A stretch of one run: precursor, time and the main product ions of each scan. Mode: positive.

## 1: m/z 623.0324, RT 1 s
269.9385:0.03;331.9513:0.05;351.9641:0.06;353.9621:0.04;393.9737:0.17;
413.9754:0.10;415.9701:0.04;455.9883:0.15;457.9881:0.05;475.9945:0.12;
477.9895:0.30;478.9866:0.06;540.0054:0.82;541.0099:0.08;558.0157:0.27;
623.0308:1.00

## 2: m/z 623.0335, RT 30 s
289.9435:0.05;351.9623:0.07;393.9703:0.10;413.9766:0.11;415.9717:0.08;
455.9862:0.17;457.9836:0.06;475.9947:0.17;477.9880:0.29;540.0061:0.87;
541.0160:0.06;558.0151:0.19;623.0327:1.00

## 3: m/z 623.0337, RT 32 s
289.9435:0.09;329.9564:0.04;331.9600:0.06;351.9649:0.05;393.9710:0.09;
413.9742:0.06;415.9726:0.10;455.9898:0.13;457.9829:0.04;475.9928:0.14;
477.9910:0.30;478.9896:0.04;540.0066:0.77;541.0031:0.09;558.0159:0.27;
623.0334:1.00

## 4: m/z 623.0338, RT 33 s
290.9267:0.04;292.9180:0.04;329.9596:0.04;331.9536:0.07;351.9621:0.07;
354.9459:0.04;373.9658:0.05;393.9737:0.16;413.9797:0.08;415.9736:0.11;
455.9849:0.14;457.9828:0.06;475.9929:0.16;477.9922:0.32;478.9923:0.04;
540.0051:0.76;541.0114:0.11;558.0161:0.30;623.0320:1.00

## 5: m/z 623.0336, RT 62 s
289.9467:0.04;290.9269:0.04;331.9509:0.10;351.9610:0.08;353.9573:0.05;
393.9730:0.17;413.9756:0.06;415.9719:0.07;455.9860:0.15;457.9840:0.04;
475.9948:0.16;477.9913:0.21;478.9862:0.05;540.0053:0.79;541.0037:0.16;
558.0206:0.27;623.0315:1.00

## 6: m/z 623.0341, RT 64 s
289.9456:0.05;311.9481:0.04;331.9539:0.10;351.9579:0.07;393.9729:0.13;
413.9823:0.08;415.9732:0.08;455.9875:0.13;457.9819:0.04;475.9959:0.16;
477.9874:0.24;478.9962:0.07;540.0071:0.79;541.0095:0.08;558.0187:0.24;
623.0314:1.00

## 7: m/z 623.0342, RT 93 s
331.9554:0.07;353.9550:0.05;393.9664:0.07;413.9776:0.07;415.9698:0.08;
455.9870:0.18;475.9937:0.18;477.9896:0.24;540.0081:1.00;541.0080:0.06;
558.0175:0.29;559.0154:0.07;602.0324:0.06;623.0307:0.97

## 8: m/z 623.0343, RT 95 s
125.9931:0.04;274.9331:0.04;289.9419:0.07;331.9545:0.06;349.9604:0.04;
353.9535:0.07;373.9650:0.05;393.9684:0.09;395.9707:0.04;413.9785:0.12;
415.9768:0.09;455.9855:0.14;457.9846:0.06;475.9919:0.23;477.9892:0.37;
540.0069:0.88;541.0101:0.10;558.0215:0.23;623.0330:1.00

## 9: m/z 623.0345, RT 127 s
248.9809:0.03;289.9487:0.05;331.9539:0.07;351.9567:0.06;354.9423:0.04;
391.9729:0.04;393.9696:0.13;413.9784:0.07;415.9717:0.07;455.9866:0.08;
457.9808:0.06;475.9941:0.13;477.9904:0.25;519.9992:0.03;540.0073:0.73;
540.9997:0.08;558.0190:0.25;623.0330:1.00

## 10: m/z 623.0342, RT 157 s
331.9566:0.06;351.9571:0.06;352.9458:0.04;353.9554:0.05;393.9698:0.16;
413.9797:0.10;415.9744:0.07;455.9910:0.10;475.9958:0.16;477.9891:0.24;
540.0078:0.87;541.0102:0.08;558.0203:0.24;623.0317:1.00

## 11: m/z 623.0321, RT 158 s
331.9538:0.04;351.9606:0.09;353.9529:0.04;393.9707:0.13;413.9791:0.11;
415.9741:0.07;455.9905:0.14;475.9937:0.12;477.9872:0.23;478.9899:0.05;
540.0072:0.75;541.0081:0.14;558.0182:0.30;623.0308:1.00

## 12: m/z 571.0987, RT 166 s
108.0459:0.03;293.0129:0.14;301.0724:1.00;301.2189:0.03;302.0756:0.13;
303.0687:0.04

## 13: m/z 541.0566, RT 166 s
108.0451:0.12;116.0240:0.11;156.0118:1.00;157.0197:0.06;194.0379:0.05;
231.9951:0.05;271.0330:0.88;272.0333:0.15;273.0299:0.06;476.4047:0.06

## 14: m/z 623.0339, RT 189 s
269.9379:0.04;331.9524:0.09;333.9527:0.04;351.9595:0.05;353.9578:0.04;
393.9706:0.18;413.9755:0.07;415.9745:0.10;455.9925:0.13;475.9950:0.16;
477.9895:0.29;540.0063:0.78;541.0104:0.08;558.0148:0.22;559.0147:0.04;
623.0307:1.00

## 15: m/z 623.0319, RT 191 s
289.9452:0.04;291.9380:0.04;331.9537:0.07;351.9543:0.04;353.9543:0.04;
393.9702:0.08;395.9669:0.08;413.9754:0.09;415.9719:0.14;455.9925:0.13;
457.9830:0.08;475.9973:0.12;477.9888:0.23;478.9953:0.07;540.0058:0.87;
541.0079:0.13;558.0159:0.33;559.0181:0.04;623.0304:1.00

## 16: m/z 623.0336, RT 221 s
289.9499:0.04;331.9540:0.09;351.9620:0.05;353.9550:0.06;373.9654:0.04;
393.9726:0.16;413.9812:0.09;415.9746:0.11;455.9878:0.22;457.9854:0.04;
475.9956:0.18;477.9894:0.34;478.9963:0.05;540.0066:0.79;541.0139:0.10;
558.0163:0.26;602.0220:0.04;623.0316:1.00

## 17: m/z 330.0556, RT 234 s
92.0469:0.33;108.0449:0.45;156.0116:0.47;156.0569:0.18;156.0784:0.42;
157.0163:0.19;177.0513:0.19;218.0244:0.18;228.9393:0.18;240.0041:0.19;
245.1009:0.39;306.0844:0.20;311.0817:1.00;326.8983:0.17

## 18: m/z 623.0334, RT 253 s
247.9333:0.05;289.9451:0.04;329.9607:0.04;331.9541:0.10;351.9616:0.06;
353.9555:0.04;373.9664:0.05;393.9699:0.22;413.9806:0.13;415.9696:0.09;
455.9872:0.15;475.9952:0.23;477.9895:0.38;478.9967:0.04;540.0048:0.95;
541.0063:0.13;558.0151:0.35;623.0325:1.00

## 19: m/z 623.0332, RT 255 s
269.9373:0.04;289.9419:0.08;290.9327:0.06;331.9533:0.15;354.9431:0.05;
393.9735:0.15;413.9769:0.07;415.9732:0.13;455.9895:0.11;457.9840:0.04;
475.9911:0.14;477.9909:0.32;540.0071:0.84;541.0114:0.14;558.0180:0.28;
623.0318:1.00

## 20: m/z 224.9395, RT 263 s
56.9661:0.10;74.9304:0.14;84.9595:1.00;85.9647:0.08;89.9392:0.09;
100.9350:0.11;101.9499:0.28;114.9186:0.13;116.9668:0.13;118.9424:0.12;
122.9490:0.11;124.9908:0.09;130.9333:0.09;132.9281:0.18;132.9641:0.09;
133.0071:0.11;140.9574:0.14;150.9526:0.11;158.9715:0.11;174.9818:0.11;
176.9824:0.16;194.9930:0.10

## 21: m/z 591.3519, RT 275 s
233.1328:0.15;234.1387:0.03;278.1910:1.00;279.1915:0.18;280.1948:0.03

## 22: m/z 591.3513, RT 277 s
117.0717:0.10;232.9298:0.07;233.1317:0.11;234.1382:0.07;278.1904:1.00;
279.1930:0.22;280.1971:0.06;359.4420:0.05

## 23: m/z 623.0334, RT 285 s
331.9563:0.08;351.9628:0.05;353.9562:0.07;373.9652:0.04;393.9679:0.12;
413.9789:0.09;415.9699:0.10;455.9874:0.18;457.9824:0.06;475.9924:0.15;
477.9886:0.27;540.0057:0.85;541.0063:0.10;558.0172:0.31;623.0310:1.00

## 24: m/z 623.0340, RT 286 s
125.9917:0.03;289.9447:0.06;309.9515:0.04;331.9562:0.07;351.9615:0.08;
353.9527:0.04;391.9764:0.03;393.9714:0.15;394.9803:0.03;413.9780:0.14;
415.9714:0.10;455.9889:0.09;457.9858:0.05;475.9895:0.13;477.9887:0.28;
540.0056:0.73;541.0087:0.10;558.0135:0.29;559.0234:0.06;602.0248:0.04;
623.0303:1.00

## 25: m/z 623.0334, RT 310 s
322.1047:1.00;323.1080:0.22;331.9508:0.03;393.9734:0.05;413.9811:0.02;
415.9692:0.03;455.9852:0.04;475.9977:0.05;477.9899:0.08;540.0043:0.19;
541.0057:0.02;558.0145:0.05;559.0195:0.02;623.0320:0.30

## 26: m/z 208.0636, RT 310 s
70.9786:0.44;84.9606:0.67;126.9734:0.24;184.1127:1.00;206.0173:0.19

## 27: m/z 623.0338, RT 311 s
289.9383:0.03;291.9421:0.03;322.1057:1.00;323.1102:0.19;324.1139:0.03;
331.9514:0.06;351.9605:0.03;352.9453:0.02;353.9547:0.03;393.9740:0.09;
395.9713:0.03;413.9784:0.06;415.9713:0.08;455.9922:0.08;475.9914:0.08;
477.9922:0.23;540.0045:0.50;541.0087:0.05;558.0170:0.16;559.0163:0.03;
623.0323:0.54

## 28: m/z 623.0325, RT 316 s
248.9820:0.04;287.9489:0.05;289.9429:0.05;331.9544:0.10;351.9599:0.05;
393.9689:0.13;411.9790:0.05;413.9743:0.15;415.9737:0.15;455.9936:0.16;
475.9923:0.19;477.9892:0.35;540.0074:0.86;541.0090:0.07;558.0158:0.25;
559.0097:0.05;623.0313:1.00

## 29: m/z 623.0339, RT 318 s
291.9429:0.05;329.9560:0.04;331.9571:0.09;351.9652:0.05;373.9633:0.04;
393.9703:0.19;413.9740:0.09;415.9751:0.12;455.9896:0.12;457.9854:0.08;
475.9945:0.20;477.9887:0.27;478.9818:0.05;540.0073:0.83;541.0039:0.13;
558.0165:0.35;623.0322:1.00

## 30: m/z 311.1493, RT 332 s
84.9591:0.07;158.9295:0.06;184.1149:0.26;185.1142:0.06;212.1095:0.31;
268.0979:1.00;286.1080:0.11

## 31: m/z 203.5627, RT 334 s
56.9648:0.22;84.9615:0.12;84.9957:0.14;103.0060:0.18;129.0739:0.16;
156.0804:0.19;184.1130:1.00;185.1162:0.30;195.0636:0.11;196.1133:0.19

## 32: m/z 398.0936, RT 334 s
240.0717:0.22;258.0811:0.22;268.0970:0.17;276.0911:0.39;280.0651:0.55;
281.0643:0.10;292.0890:0.05;294.1030:0.28;295.1038:0.07;298.0752:0.64;
299.0755:0.10;310.0793:0.05;316.0855:1.00;317.0927:0.09;328.0862:0.13;
334.0971:0.86;335.0982:0.12;336.1190:0.13;346.0963:0.08;370.0584:0.09;
388.0706:0.09;398.0934:0.28

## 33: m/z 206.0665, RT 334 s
56.9650:0.23;82.9803:0.03;84.9594:0.06;84.9953:0.12;89.0993:0.05;
103.0079:0.17;121.0175:0.04;144.0434:0.04;148.8987:0.03;155.0747:0.03;
184.1128:1.00;185.1160:0.20;196.1139:0.10

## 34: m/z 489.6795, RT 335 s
319.0973:0.03;328.1027:0.11;333.1136:0.38;334.1162:0.05;342.1180:1.00;
343.1204:0.11;344.1150:0.03;489.6783:0.33

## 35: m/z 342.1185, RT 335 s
212.1094:0.04;240.0733:0.07;242.1127:0.04;254.8878:0.04;268.0975:1.00;
269.0986:0.24;280.0644:0.06;286.1057:0.05;292.1046:0.03;294.1049:0.05;
298.0776:0.05;305.0791:0.04;313.1338:0.04;314.0840:0.34;316.0846:0.10;
319.0964:0.14;328.1019:0.40;329.1013:0.12;333.1163:0.20;334.1004:0.07;
340.1299:0.10;342.1168:0.60

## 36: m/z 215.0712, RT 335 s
56.9643:0.16;84.9596:0.11;84.9958:0.12;103.0069:0.12;116.0023:0.05;
121.0191:0.06;133.0552:0.06;134.0598:0.03;139.0268:0.04;140.9172:0.04;
156.0791:0.06;162.0919:0.26;168.0856:0.03;172.1140:0.09;184.1137:0.63;
185.1154:0.12;188.1062:0.04;190.0882:0.09;190.1244:0.08;200.1067:0.04;
212.1068:1.00;213.1115:0.17

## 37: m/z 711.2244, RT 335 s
336.1226:0.05;398.0920:0.65;399.0953:0.13;400.0990:0.02;416.1019:1.00;
417.1062:0.22;418.1082:0.04;711.2215:0.06

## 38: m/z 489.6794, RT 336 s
314.0858:0.02;319.0974:0.04;328.1019:0.14;333.1130:0.34;334.1160:0.04;
342.1178:1.00;343.1206:0.10;344.1153:0.03;489.6789:0.18

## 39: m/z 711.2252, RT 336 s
336.1210:0.05;398.0909:0.63;399.0946:0.15;400.0918:0.03;416.1019:1.00;
417.1059:0.19;418.1044:0.05;420.0942:0.03;711.2248:0.05

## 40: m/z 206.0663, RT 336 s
56.9654:0.08;82.9814:0.03;84.9605:0.10;84.9948:0.06;103.0064:0.05;
121.0199:0.04;125.9923:0.03;127.0123:0.02;130.8869:0.03;184.1124:1.00;
185.1156:0.07;204.0634:0.03

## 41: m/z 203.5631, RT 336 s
82.9820:0.09;84.9593:0.09;84.9945:0.12;90.9473:0.05;101.9503:0.05;
103.0078:0.07;112.9904:0.06;121.0604:0.04;156.0814:0.09;184.1112:1.00;
185.1143:0.09;196.1156:0.04

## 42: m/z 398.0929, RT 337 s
240.0710:0.29;241.0748:0.06;258.0803:0.24;268.0947:0.14;276.0909:0.32;
280.0634:0.49;294.1015:0.34;298.0750:0.78;299.0796:0.15;310.0837:0.07;
316.0866:0.79;317.0951:0.10;328.0848:0.08;334.0973:1.00;335.0981:0.14;
336.1174:0.09;346.0977:0.10;360.0718:0.07;370.0554:0.11;378.0891:0.06;
388.0724:0.17;398.0922:0.37

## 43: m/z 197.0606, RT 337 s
56.9639:0.08;74.9316:0.06;82.9776:0.06;84.9950:0.12;112.9929:0.09;
114.9161:0.07;122.0177:0.09;152.9356:0.06;156.0802:0.10;156.9640:0.07;
176.9845:0.07;184.1114:1.00;185.1164:0.11

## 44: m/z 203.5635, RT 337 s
84.9600:0.20;114.9212:0.12;184.1144:1.00;185.1129:0.22

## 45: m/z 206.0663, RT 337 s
56.9632:0.10;84.9959:0.15;103.0073:0.12;121.0182:0.16;130.8906:0.08;
165.1123:0.11;184.1125:1.00;185.1162:0.19;190.0483:0.12

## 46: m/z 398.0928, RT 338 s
240.0688:0.33;258.0810:0.27;268.0965:0.10;276.0915:0.42;277.0951:0.07;
280.0630:0.47;292.0817:0.07;294.1037:0.29;298.0753:0.48;299.0812:0.10;
310.0766:0.09;316.0852:1.00;317.0895:0.15;328.0839:0.13;334.0970:0.81;
335.0990:0.15;336.1176:0.19;337.1233:0.07;342.0598:0.09;364.1016:0.07;
388.0684:0.14;398.0914:0.36

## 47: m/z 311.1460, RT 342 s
84.9589:0.07;132.9278:0.05;182.0983:0.10;184.1131:0.22;212.1094:0.34;
213.1068:0.07;266.0823:0.26;268.0989:1.00;269.1002:0.06;286.1092:0.06

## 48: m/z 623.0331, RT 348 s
289.9428:0.05;291.9428:0.04;331.9510:0.05;333.9518:0.04;351.9652:0.05;
373.9618:0.04;393.9724:0.19;413.9734:0.08;415.9713:0.07;455.9874:0.17;
457.9874:0.05;475.9913:0.12;477.9922:0.25;540.0078:0.74;541.0107:0.09;
558.0163:0.28;559.0173:0.03;602.0207:0.06;623.0322:1.00

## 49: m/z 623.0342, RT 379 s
311.9469:0.06;329.9578:0.06;331.9538:0.08;352.9455:0.04;353.9561:0.05;
373.9642:0.05;391.9763:0.04;393.9740:0.16;413.9753:0.09;415.9718:0.20;
455.9878:0.15;475.9900:0.12;477.9906:0.26;540.0072:0.86;541.0121:0.12;
558.0163:0.30;559.0280:0.04;623.0316:1.00

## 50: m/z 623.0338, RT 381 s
289.9450:0.05;331.9568:0.05;351.9603:0.05;353.9543:0.05;393.9749:0.10;
413.9760:0.07;415.9739:0.10;455.9856:0.22;457.9844:0.05;475.9953:0.12;
477.9904:0.32;478.9791:0.05;540.0063:0.72;541.0088:0.10;558.0210:0.22;
602.0218:0.04;623.0317:1.00

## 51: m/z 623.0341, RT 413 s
125.9914:0.04;274.9281:0.06;289.9454:0.07;291.9442:0.04;329.9644:0.03;
351.9555:0.04;353.9554:0.05;393.9683:0.14;395.9655:0.06;413.9724:0.11;
415.9756:0.11;455.9895:0.15;457.9812:0.05;475.9927:0.14;477.9880:0.24;
478.9865:0.03;538.0103:0.04;540.0060:0.72;541.0062:0.06;558.0134:0.20;
623.0333:1.00

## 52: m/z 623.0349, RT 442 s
80.9480:0.03;125.9905:0.04;204.9725:0.04;289.9448:0.06;290.9231:0.04;
329.9556:0.08;331.9590:0.07;354.9411:0.04;393.9739:0.17;413.9783:0.04;
415.9713:0.18;455.9911:0.11;475.9910:0.18;477.9907:0.34;479.0007:0.05;
539.9509:0.04;540.0060:0.91;541.0049:0.14;558.0163:0.23;623.0323:1.00

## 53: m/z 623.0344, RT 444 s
274.9341:0.05;289.9393:0.04;291.9380:0.04;329.9570:0.04;331.9532:0.08;
351.9616:0.03;353.9528:0.04;393.9731:0.09;413.9810:0.10;415.9761:0.09;
416.9496:0.05;455.9911:0.11;457.9848:0.06;475.9946:0.14;476.9978:0.04;
477.9868:0.18;540.0071:0.67;541.0060:0.09;558.0168:0.21;623.0313:1.00

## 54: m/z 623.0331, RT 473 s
269.9387:0.04;290.9344:0.05;331.9584:0.05;351.9571:0.06;373.9644:0.06;
393.9681:0.13;413.9758:0.06;415.9742:0.16;416.9776:0.04;455.9860:0.11;
475.9933:0.10;477.9897:0.24;540.0081:0.88;541.0137:0.11;558.0138:0.31;
623.0326:1.00

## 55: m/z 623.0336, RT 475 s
269.9379:0.03;292.9380:0.04;331.9553:0.03;333.9442:0.04;391.9768:0.06;
393.9716:0.09;413.9749:0.11;414.9875:0.03;415.9746:0.12;455.9936:0.11;
475.9923:0.09;477.9897:0.24;540.0049:0.75;541.0106:0.09;558.0190:0.21;
623.0332:1.00

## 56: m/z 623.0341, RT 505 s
125.9901:0.03;269.9702:0.03;287.9482:0.04;289.9446:0.03;330.8889:0.04;
331.9589:0.05;351.9631:0.07;353.9543:0.05;393.9709:0.18;394.9762:0.04;
395.9711:0.06;413.9776:0.06;415.9694:0.09;455.9857:0.19;457.9850:0.04;
476.0022:0.13;477.9914:0.25;478.9796:0.04;540.0073:0.77;541.0114:0.08;
558.0125:0.23;623.0298:1.00

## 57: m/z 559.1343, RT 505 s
223.0626:0.07;273.1133:0.06;301.0622:0.05;342.0393:0.07;559.1290:1.00

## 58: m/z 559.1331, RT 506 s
73.0488:0.03;80.9492:0.01;135.0074:0.01;223.0634:0.03;225.0390:0.04;
226.0521:0.02;284.9999:0.01;287.0069:0.02;288.0090:0.01;299.0593:0.02;
301.0606:0.03;301.2125:0.03;355.0667:0.02;356.0683:0.02;357.0705:0.03;
358.0732:0.01;542.9954:0.01;559.1322:1.00

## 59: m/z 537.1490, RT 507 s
73.0466:0.20;167.0564:0.06;207.0295:0.12;223.0642:0.50;224.0688:0.14;
225.0433:0.26;227.0426:0.06;266.9972:0.19;267.9995:0.06;281.0527:0.18;
282.0508:0.07;285.0104:0.39;286.0087:0.10;287.0041:0.10;299.0627:0.24;
300.0616:0.15;301.0612:0.09;355.0704:1.00;356.0696:0.41;357.0667:0.18;
372.1018:0.11;373.0901:0.11

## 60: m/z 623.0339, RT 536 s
125.9903:0.04;216.9216:0.04;291.9348:0.04;298.9487:0.04;333.0004:0.04;
351.9577:0.03;354.9404:0.03;373.9604:0.04;393.9745:0.05;394.9788:0.04;
413.9748:0.09;415.9744:0.08;455.9832:0.18;457.9819:0.07;475.9901:0.09;
477.9895:0.27;495.9973:0.04;540.0040:0.93;541.0177:0.09;558.0193:0.25;
559.0138:0.08;623.0332:1.00

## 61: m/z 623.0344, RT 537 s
125.9914:0.07;290.9290:0.11;329.9568:0.06;331.9582:0.10;349.9644:0.05;
351.9582:0.11;352.9448:0.05;375.9547:0.05;393.9744:0.13;394.9728:0.07;
413.9772:0.19;415.9716:0.10;455.9880:0.18;456.9919:0.05;457.9868:0.05;
475.9905:0.27;477.9909:0.42;478.9950:0.05;540.0073:1.00;541.0037:0.16;
558.0182:0.19;623.0316:0.76

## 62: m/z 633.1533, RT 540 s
80.9496:0.02;167.0576:0.01;223.0681:0.03;224.0667:0.02;225.0600:0.04;
266.9984:0.01;268.9927:0.01;282.0537:0.02;283.0528:0.01;286.0117:0.01;
287.0181:0.01;299.0621:0.01;300.0529:0.02;301.0575:0.02;302.0593:0.01;
355.0661:0.06;356.0714:0.05;357.0648:0.03;358.0660:0.02;359.0304:0.01;
373.0908:0.01;633.1483:1.00

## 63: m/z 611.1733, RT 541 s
73.0465:0.14;149.0444:0.05;207.0340:0.08;223.0648:0.33;224.0656:0.09;
225.0438:0.20;266.9991:0.16;281.0504:0.12;285.0098:0.61;286.0098:0.17;
287.0112:0.11;299.0609:0.25;303.0189:0.07;342.0111:0.09;355.0688:1.00;
356.0676:0.17;357.0694:0.09;359.0291:0.24;371.1010:0.20;372.0971:0.09;
373.0900:0.06;429.0865:0.12

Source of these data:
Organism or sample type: Homo sapiens
Mass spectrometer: maXis
Study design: Untargeted metabolomics of human fecal samples from people with inflammatory bowel disease (Crohn's disease, ulcerative colitis) and healthy people, to relate metabolite profiles to disease group and severity. Runs include extraction blanks, no-injection blanks and standard mixes.
Preparation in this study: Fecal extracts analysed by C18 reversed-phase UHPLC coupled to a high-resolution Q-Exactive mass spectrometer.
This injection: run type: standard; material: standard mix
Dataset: IBD Severity Part 2 Human Samples
Tags: Human, IBD, Fecal, Serum
